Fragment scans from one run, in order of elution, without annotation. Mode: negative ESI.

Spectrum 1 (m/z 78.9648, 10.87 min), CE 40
strong (>30%): 78.959

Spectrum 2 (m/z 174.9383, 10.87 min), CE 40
strong (>30%): 78.959 156.946

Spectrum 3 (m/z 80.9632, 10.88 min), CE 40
strong (>30%): 80.963
medium (5-30%): 78.959
weak (<5%): 62.964

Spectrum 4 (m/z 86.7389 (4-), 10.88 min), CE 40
strong (>30%): 78.959
weak (<5%): 94.990

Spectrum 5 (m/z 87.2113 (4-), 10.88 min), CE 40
strong (>30%): 78.959

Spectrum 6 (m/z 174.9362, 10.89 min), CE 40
strong (>30%): 78.959 156.946

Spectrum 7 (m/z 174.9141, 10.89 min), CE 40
strong (>30%): 78.959 156.946

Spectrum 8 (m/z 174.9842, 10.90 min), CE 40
strong (>30%): 78.959 156.946

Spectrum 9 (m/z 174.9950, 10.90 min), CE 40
strong (>30%): 78.959 156.946

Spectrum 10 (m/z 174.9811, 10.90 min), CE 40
strong (>30%): 78.959 156.946

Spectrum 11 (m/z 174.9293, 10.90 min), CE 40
strong (>30%): 78.959 156.946

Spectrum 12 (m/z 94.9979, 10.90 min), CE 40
strong (>30%): 78.959
medium (5-30%): 76.970

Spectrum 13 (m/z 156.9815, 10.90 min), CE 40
strong (>30%): 78.959

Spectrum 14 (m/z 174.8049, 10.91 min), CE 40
strong (>30%): 78.959 156.946

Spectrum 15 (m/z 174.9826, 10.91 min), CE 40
strong (>30%): 78.959 156.946

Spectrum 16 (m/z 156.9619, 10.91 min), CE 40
strong (>30%): 78.959

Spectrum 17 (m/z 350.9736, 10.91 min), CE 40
strong (>30%): 156.946 174.957
medium (5-30%): 78.959

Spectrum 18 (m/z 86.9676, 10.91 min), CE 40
strong (>30%): 78.959

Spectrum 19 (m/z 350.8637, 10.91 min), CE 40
strong (>30%): 156.946 174.957
medium (5-30%): 78.959

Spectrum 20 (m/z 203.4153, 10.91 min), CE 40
strong (>30%): 78.959 156.946
medium (5-30%): 76.980 174.957 184.978

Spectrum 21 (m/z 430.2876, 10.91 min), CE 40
strong (>30%): 78.959 87.957 156.946 174.957 185.240 228.008 260.004 421.279

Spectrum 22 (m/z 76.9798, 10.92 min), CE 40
strong (>30%): 76.980
medium (5-30%): 62.964
weak (<5%): 59.967 59.985 61.964

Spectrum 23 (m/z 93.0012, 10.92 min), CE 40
strong (>30%): 65.039 73.011 74.991 76.988 93.001

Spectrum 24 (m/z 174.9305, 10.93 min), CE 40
strong (>30%): 78.959 156.946

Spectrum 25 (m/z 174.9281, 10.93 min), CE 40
strong (>30%): 78.959 156.946

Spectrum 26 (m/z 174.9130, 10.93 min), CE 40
strong (>30%): 78.959 156.946

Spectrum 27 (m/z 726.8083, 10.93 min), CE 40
strong (>30%): 356.861 374.874
medium (5-30%): 156.946 278.868 338.857 550.835
weak (<5%): 276.890

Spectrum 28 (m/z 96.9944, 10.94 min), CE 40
strong (>30%): 78.959
medium (5-30%): 80.963 96.994

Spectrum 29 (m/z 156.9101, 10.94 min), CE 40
strong (>30%): 78.959

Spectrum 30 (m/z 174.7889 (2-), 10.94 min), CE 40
strong (>30%): 78.959 156.946

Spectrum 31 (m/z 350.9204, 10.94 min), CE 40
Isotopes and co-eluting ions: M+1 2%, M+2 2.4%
strong (>30%): 156.946 174.957
medium (5-30%): 78.959

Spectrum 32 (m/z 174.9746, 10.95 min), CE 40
strong (>30%): 78.959 156.946

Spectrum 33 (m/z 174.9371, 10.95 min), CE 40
strong (>30%): 78.959 156.946

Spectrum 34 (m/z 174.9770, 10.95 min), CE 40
strong (>30%): 78.959 156.946

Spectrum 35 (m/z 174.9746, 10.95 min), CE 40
strong (>30%): 78.959 156.946

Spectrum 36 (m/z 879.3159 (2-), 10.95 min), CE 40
strong (>30%): 156.946 174.957 350.921
medium (5-30%): 526.885

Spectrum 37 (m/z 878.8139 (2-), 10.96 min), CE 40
strong (>30%): 156.946 174.957 350.920
medium (5-30%): 526.885

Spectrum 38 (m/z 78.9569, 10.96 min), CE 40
strong (>30%): 78.959

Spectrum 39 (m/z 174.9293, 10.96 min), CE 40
strong (>30%): 78.959 156.946

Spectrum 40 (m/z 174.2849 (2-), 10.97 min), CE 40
strong (>30%): 78.959 156.946

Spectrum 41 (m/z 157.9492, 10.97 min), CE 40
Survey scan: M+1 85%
strong (>30%): 78.959 157.950
medium (5-30%): 79.963 80.963

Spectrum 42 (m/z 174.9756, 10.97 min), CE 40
strong (>30%): 78.959 156.946

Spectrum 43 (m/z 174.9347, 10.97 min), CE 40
strong (>30%): 78.959 156.946

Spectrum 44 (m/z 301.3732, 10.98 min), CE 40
strong (>30%): 78.959 301.374
medium (5-30%): 76.880 82.947 238.033

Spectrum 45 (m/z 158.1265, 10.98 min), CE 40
strong (>30%): 78.959
medium (5-30%): 79.963 80.963

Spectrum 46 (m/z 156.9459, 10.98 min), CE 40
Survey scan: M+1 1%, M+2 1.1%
strong (>30%): 78.959 156.946

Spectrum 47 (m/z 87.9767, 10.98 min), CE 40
strong (>30%): 78.959 80.963

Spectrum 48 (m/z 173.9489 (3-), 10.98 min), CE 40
strong (>30%): 156.946
medium (5-30%): 78.959

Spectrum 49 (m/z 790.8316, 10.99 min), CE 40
strong (>30%): 156.946 174.957 350.921
medium (5-30%): 78.959

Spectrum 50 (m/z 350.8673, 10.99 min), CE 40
strong (>30%): 156.946 174.957
medium (5-30%): 78.959

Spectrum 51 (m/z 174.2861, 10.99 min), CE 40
strong (>30%): 78.959 156.946

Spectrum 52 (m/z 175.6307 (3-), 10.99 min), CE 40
strong (>30%): 157.949
medium (5-30%): 78.959 156.946

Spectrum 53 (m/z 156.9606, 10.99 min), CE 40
strong (>30%): 78.959

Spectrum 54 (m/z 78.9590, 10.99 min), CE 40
strong (>30%): 78.959

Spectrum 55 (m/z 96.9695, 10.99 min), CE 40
strong (>30%): 78.959
medium (5-30%): 80.963 96.969

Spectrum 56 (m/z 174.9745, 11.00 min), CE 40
strong (>30%): 78.959 156.946

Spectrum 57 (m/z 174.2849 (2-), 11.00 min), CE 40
strong (>30%): 78.959 156.946

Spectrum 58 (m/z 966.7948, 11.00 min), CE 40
strong (>30%): 156.946 174.957 350.921
medium (5-30%): 78.959 526.885

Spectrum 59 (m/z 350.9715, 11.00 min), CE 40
strong (>30%): 156.946 174.957
medium (5-30%): 78.959

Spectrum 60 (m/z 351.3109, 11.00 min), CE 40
strong (>30%): 156.946 174.957
medium (5-30%): 78.959

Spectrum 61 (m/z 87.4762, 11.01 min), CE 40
strong (>30%): 78.959

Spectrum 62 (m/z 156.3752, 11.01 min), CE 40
strong (>30%): 78.959

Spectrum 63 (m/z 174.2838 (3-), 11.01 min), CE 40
strong (>30%): 156.946
medium (5-30%): 78.959

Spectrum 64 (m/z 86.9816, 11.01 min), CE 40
strong (>30%): 78.959

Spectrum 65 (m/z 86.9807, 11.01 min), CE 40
strong (>30%): 78.959

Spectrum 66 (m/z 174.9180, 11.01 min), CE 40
strong (>30%): 78.959 156.946

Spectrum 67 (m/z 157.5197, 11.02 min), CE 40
strong (>30%): 78.959

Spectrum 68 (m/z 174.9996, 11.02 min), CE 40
strong (>30%): 78.959 156.946

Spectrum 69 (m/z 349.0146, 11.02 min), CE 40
strong (>30%): 76.831 78.959 86.359 95.244 124.252 138.078 140.430 145.952 217.323 328.472

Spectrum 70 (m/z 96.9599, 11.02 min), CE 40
strong (>30%): 78.959 96.960
medium (5-30%): 80.963

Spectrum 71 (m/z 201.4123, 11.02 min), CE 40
strong (>30%): 78.959
medium (5-30%): 156.946

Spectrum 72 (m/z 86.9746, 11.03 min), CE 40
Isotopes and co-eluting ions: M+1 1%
strong (>30%): 78.959

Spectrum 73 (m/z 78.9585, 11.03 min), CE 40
strong (>30%): 78.959

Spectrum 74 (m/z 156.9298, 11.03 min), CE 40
strong (>30%): 78.959

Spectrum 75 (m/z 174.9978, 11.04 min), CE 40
strong (>30%): 78.959 156.946

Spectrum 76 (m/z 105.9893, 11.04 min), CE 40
strong (>30%): 59.996 78.959
medium (5-30%): 105.989

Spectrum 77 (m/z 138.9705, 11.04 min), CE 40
strong (>30%): 62.964 78.959 79.957 94.981 138.970
medium (5-30%): 109.025 110.940

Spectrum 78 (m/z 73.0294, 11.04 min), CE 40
strong (>30%): 73.029
weak (<5%): 71.014

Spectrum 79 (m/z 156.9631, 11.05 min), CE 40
strong (>30%): 78.959

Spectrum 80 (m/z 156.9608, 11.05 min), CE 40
strong (>30%): 78.959

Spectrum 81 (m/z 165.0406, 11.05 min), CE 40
strong (>30%): 121.029 149.009 165.040
medium (5-30%): 74.990 75.009 79.957

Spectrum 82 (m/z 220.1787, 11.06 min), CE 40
strong (>30%): 205.123 220.179
medium (5-30%): 148.053
weak (<5%): 55.036 205.102 205.145

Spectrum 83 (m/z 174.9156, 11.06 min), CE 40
strong (>30%): 78.959 156.946

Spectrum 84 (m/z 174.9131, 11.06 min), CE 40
strong (>30%): 78.959 156.946

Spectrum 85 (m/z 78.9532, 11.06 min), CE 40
strong (>30%): 78.959

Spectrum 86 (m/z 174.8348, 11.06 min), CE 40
strong (>30%): 78.959 156.946

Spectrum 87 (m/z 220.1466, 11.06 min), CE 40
strong (>30%): 220.147
medium (5-30%): 148.053 205.123
weak (<5%): 55.039

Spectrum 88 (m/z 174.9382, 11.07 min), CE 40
strong (>30%): 78.959 156.946

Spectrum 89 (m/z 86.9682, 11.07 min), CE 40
strong (>30%): 78.959

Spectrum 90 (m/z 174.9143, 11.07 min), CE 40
strong (>30%): 78.959 156.946

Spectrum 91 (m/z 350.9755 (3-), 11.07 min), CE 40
strong (>30%): 156.946 174.957
medium (5-30%): 78.959

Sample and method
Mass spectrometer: Thermo Q Exactive HF-X Orbitrap
Study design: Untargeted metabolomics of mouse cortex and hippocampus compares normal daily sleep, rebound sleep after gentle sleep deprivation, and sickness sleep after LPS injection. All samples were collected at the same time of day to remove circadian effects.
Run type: pooled QC
Method: data-dependent MS/MS, negative mode
Run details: chromatography: HILIC; SeQuant ZIC- pHILIC (150 x 2.1mm,5um); material: Brain
Project: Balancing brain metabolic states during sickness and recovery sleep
